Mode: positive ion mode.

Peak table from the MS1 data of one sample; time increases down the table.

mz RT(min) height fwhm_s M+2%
566.564 15.14 2.1e1 4 -
313.904 15.14 1.8e1 4 -
544.480 15.14 1.0e1 5 -
158.962 15.14 1.7e1 5 -
558.495 15.14 1.5e1 5 -
607.594 15.14 1.4e1 5 -
588.545 15.14 1.3e1 5 -
639.159 15.14 1.2e1 5 -
466.448 15.14 8.7e0 4 -
109.526 15.14 7.1e0 6 -
101.510 15.15 3.6e1 14 -
138.982 15.15 3.5e1 9 -
541.219 15.15 1.6e1 4 -
142.994 15.16 3.6e1 36 -
338.352 15.16 2.0e1 6 -
167.990 15.16 1.4e1 7 -
664.674 15.16 1.2e1 4 -
110.020 15.17 2.4e1 31 -
621.617 15.17 1.7e1 4 -
652.683 15.17 9.1e0 5 -
604.593 15.18 1.7e1 4 -
102.508 15.18 1.1e1 9 -
562.543 15.19 2.0e1 6 -
157.083 15.19 8.1e0 6 -
244.889 15.20 2.4e1 6 -
611.621 15.20 1.2e1 5 -
591.557 15.20 1.0e1 3 -
497.486 15.20 1.0e1 5 -
677.682 15.20 8.4e0 5 -
156.991 15.20 2.1e1 7 -
508.486 15.20 1.7e1 3 -
532.484 15.20 1.3e1 5 -
602.580 15.21 1.8e1 6 -
618.599 15.21 1.7e1 9 -
103.958 15.21 1.5e1 9 -
518.465 15.21 1.1e1 5 -
256.919 15.22 2.2e1 7 -
286.914 15.22 2.2e1 4 -
534.502 15.22 2.1e1 13 -
113.961 15.22 1.4e1 5 -
274.908 15.22 8.1e0 4 -
314.908 15.22 6.1e0 4 -
538.533 15.23 2.9e1 7 -
540.541 15.23 2.7e1 3 -
620.625 15.23 2.1e1 3 -
154.971 15.23 1.4e1 3 -
513.518 15.23 9.1e0 6 -
109.521 15.23 8.8e0 5 -
496.486 15.24 2.0e1 13 -
632.611 15.24 1.8e1 5 -
453.797 15.25 3.5e1 4 -
594.608 15.25 2.3e1 5 -
580.591 15.25 2.2e1 6 -
125.973 15.25 1.1e1 9 -
456.462 15.25 8.1e0 6 -
511.506 15.25 1.5e1 5 -
185.995 15.25 1.3e1 6 -
111.277 15.25 8.1e0 4 -
548.521 15.26 2.7e1 9 -
596.615 15.26 2.1e1 12 -
482.481 15.26 2.0e1 4 -
470.479 15.27 1.5e1 5 -
101.968 15.27 1.3e1 12 -
554.449 15.27 6.1e0 4 -
520.489 15.28 1.9e1 7 -
689.679 15.28 1.3e1 3 -
639.170 15.28 9.1e0 3 -
608.606 15.29 3.1e1 4 -
244.894 15.29 2.4e1 9 -
507.292 15.29 1.8e1 4 -
542.564 15.29 1.4e1 4 -
179.996 15.29 5.7e0 4 -
303.899 15.29 5.1e0 5 -
101.509 15.30 3.3e1 24 -
146.986 15.30 2.4e1 9 -
618.603 15.30 2.1e1 4 -
650.662 15.30 2.0e1 13 -
157.086 15.30 1.2e1 7 -
538.544 15.31 2.7e1 5 -
100.961 15.31 1.9e1 18 -
201.979 15.31 6.1e0 5 -
453.790 15.31 2.9e1 13 -
620.631 15.31 2.2e1 3 -
170.102 15.31 7.1e0 5 -
719.678 15.31 5.1e0 4 -
521.499 15.32 1.3e1 6 -
124.971 15.32 1.2e1 4 -
341.906 15.32 1.2e1 3 -
338.349 15.33 3.1e1 12 -
616.576 15.33 1.9e1 7 -
188.992 15.33 6.4e0 3 -
550.529 15.34 3.3e1 6 -
524.515 15.34 2.7e1 7 -
560.525 15.34 2.5e1 8 -
105.957 15.34 8.1e0 4 -
724.667 15.34 5.1e0 3 -
138.981 15.35 3.7e1 14 -
101.011 15.35 3.3e1 29 -
146.983 15.35 2.7e1 12 -
662.664 15.35 2.2e1 4 -
286.921 15.35 2.1e1 4 -
588.549 15.35 1.8e1 7 -
102.127 15.35 1.4e1 6 -
111.282 15.35 1.0e1 8 -
500.506 15.35 5.8e0 4 -
594.604 15.36 3.0e1 6 -
313.276 15.36 2.3e1 4 -
241.892 15.36 2.0e1 7 -
167.987 15.36 1.7e1 6 -
511.510 15.36 1.3e1 5 -
647.628 15.36 1.0e1 3 -
582.604 15.36 1.8e1 4 -
621.611 15.36 1.4e1 4 -
137.974 15.36 1.0e1 4 -
552.546 15.37 3.5e1 7 -
568.578 15.37 3.0e1 6 -
576.553 15.37 2.7e1 4 -
580.586 15.37 2.4e1 5 -
313.901 15.37 1.7e1 4 -
103.962 15.37 1.6e1 3 -
302.900 15.37 1.5e1 7 -
615.551 15.37 8.7e0 3 -
540.558 15.38 2.4e1 4 -
554.569 15.38 2.3e1 3 -
546.511 15.38 1.9e1 8 -
537.531 15.38 1.7e1 5 -
635.622 15.38 1.5e1 7 -
674.652 15.38 1.4e1 6 -
589.537 15.38 1.0e1 3 -
422.385 15.38 8.2e0 5 -
648.633 15.39 2.6e1 4 -
508.486 15.39 2.3e1 3 -
716.220 15.39 9.1e0 5 -
137.964 15.40 1.1e1 6 -
522.507 15.41 3.6e1 5 -
492.444 15.41 1.0e1 9 -
552.559 15.42 3.3e1 4 -
578.561 15.42 3.0e1 4 -
560.522 15.42 2.0e1 4 -
651.679 15.42 1.0e1 4 -
301.162 15.42 9.7e0 3 -
105.960 15.42 9.1e0 4 -
618.593 15.43 2.9e1 4 -
574.543 15.44 2.5e1 9 -
103.958 15.44 1.9e1 17 -
674.648 15.44 1.5e1 4 -
555.582 15.44 1.1e1 6 -
157.085 15.44 7.1e0 4 -
111.629 15.44 6.1e0 5 -
633.612 15.45 1.5e1 5 -
156.993 15.45 1.3e1 4 -
273.166 15.45 1.2e1 4 -
521.481 15.45 1.0e1 3 -
105.956 15.46 9.1e0 9 -
598.540 15.47 1.1e1 4 -
718.719 15.47 1.2e1 5 -
654.629 15.47 1.0e1 4 -
458.475 15.47 8.1e0 6 -
165.997 15.48 2.5e1 6 -
470.460 15.48 9.1e0 4 -
383.263 15.48 8.1e0 5 -
596.625 15.49 2.1e1 6 -
663.678 15.49 2.0e1 5 -
167.987 15.49 1.0e1 4 -
592.579 15.50 3.3e1 9 -
574.537 15.50 2.6e1 4 -
546.512 15.50 1.9e1 4 -
113.519 15.50 1.0e1 7 -
666.684 15.50 9.1e0 5 -
685.657 15.50 8.1e0 4 -
618.601 15.51 2.3e1 10 -
644.624 15.51 1.8e1 5 -
494.817 15.51 1.6e1 4 -
637.633 15.51 1.5e1 5 -
583.558 15.51 1.5e1 3 -
704.724 15.51 1.4e1 7 -
334.317 15.51 7.1e0 4 -
710.683 15.51 6.1e0 3 -
101.013 15.52 3.2e1 7 -
551.547 15.52 2.0e1 6 -
498.496 15.52 2.0e1 5 -
647.646 15.52 1.6e1 3 -
567.575 15.52 1.6e1 6 -
625.645 15.52 1.1e1 5 -
594.592 15.53 3.4e1 9 -
138.979 15.53 2.5e1 8 -
607.602 15.53 2.3e1 5 -
494.469 15.53 2.2e1 6 -
512.534 15.53 2.0e1 5 -
673.653 15.53 1.6e1 3 -
569.566 15.53 9.0e0 3 -
660.640 15.53 2.1e1 2 -
241.894 15.53 1.4e1 5 -
156.990 15.53 1.1e1 5 -
672.668 15.53 1.0e1 4 -
538.535 15.54 3.7e1 13 -
553.550 15.54 2.0e1 9 -
586.529 15.54 1.3e1 6 -
102.090 15.54 1.2e1 8 -
285.917 15.54 8.1e0 4 -
